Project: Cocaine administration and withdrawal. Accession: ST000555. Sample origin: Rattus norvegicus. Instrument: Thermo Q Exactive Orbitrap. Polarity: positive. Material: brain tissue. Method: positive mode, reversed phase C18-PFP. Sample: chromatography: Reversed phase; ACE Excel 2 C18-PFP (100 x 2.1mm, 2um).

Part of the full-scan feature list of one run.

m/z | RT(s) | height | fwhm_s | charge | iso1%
680.9 | 359 | 8.3e4 | 3 | - | -
153.2 | 359 | 7.5e4 | 2 | - | -
604.7 | 359 | 7.1e4 | 2 | - | -
801.2 | 359 | 6.9e4 | 3 | - | -
796.3 | 359 | 6.7e4 | 2 | 1 | 40
888.7 | 359 | 5.9e4 | 3 | - | -
890.9 | 359 | 5.2e4 | 2 | - | -
674.2 | 359 | 3.5e4 | 3 | 1 | 65
793.8 | 359 | 3.4e4 | 3 | - | -
855.7 | 359 | 3.3e4 | 3 | 1 | 64
731.5 | 359 | 3.2e4 | 6 | - | -
614.4 | 359 | 3.1e4 | 2 | - | -
854.7 | 359 | 2.9e4 | 4 | - | -
525.8 | 359 | 2.8e4 | 2 | - | -
934.5 | 359 | 2.8e4 | 3 | - | -
852.8 | 359 | 2.6e4 | 3 | - | -
427.3 | 360 | 1.2e5 | 2 | - | -
817.2 | 360 | 1.0e5 | 3 | - | -
603.6 | 360 | 1.0e5 | 2 | - | -
496.1 | 360 | 9.8e4 | 4 | 1 | 42
898.6 | 360 | 7.2e4 | 2 | 1 | 82
528.2 | 360 | 5.4e4 | 4 | 1 | 35
681.4 | 360 | 4.8e4 | 3 | - | -
935.6 | 360 | 3.6e4 | 2 | - | -
902.0 | 360 | 3.5e4 | 2 | - | -
679.7 | 360 | 3.5e4 | 1 | - | -
678.5 | 360 | 3.3e4 | 4 | - | -
958.2 | 360 | 3.3e4 | 2 | 1 | 76
742.4 | 360 | 3.2e4 | 3 | - | -
995.1 | 360 | 2.9e4 | 2 | - | -
946.8 | 360 | 2.8e4 | 5 | - | -
730.6 | 360 | 2.8e4 | 4 | - | -
694.7 | 360 | 2.7e4 | 5 | - | -
489.2 | 360 | 2.7e4 | 6 | - | -
729.6 | 360 | 2.6e4 | 4 | - | -
719.4 | 360 | 2.5e4 | 6 | 1 | 73
645.0 | 360 | 2.5e4 | 3 | - | -
733.2 | 360 | 2.5e4 | 6 | - | -
956.8 | 360 | 2.4e4 | 4 | - | -
428.4 | 360 | 9.8e4 | 2 | 1 | 45
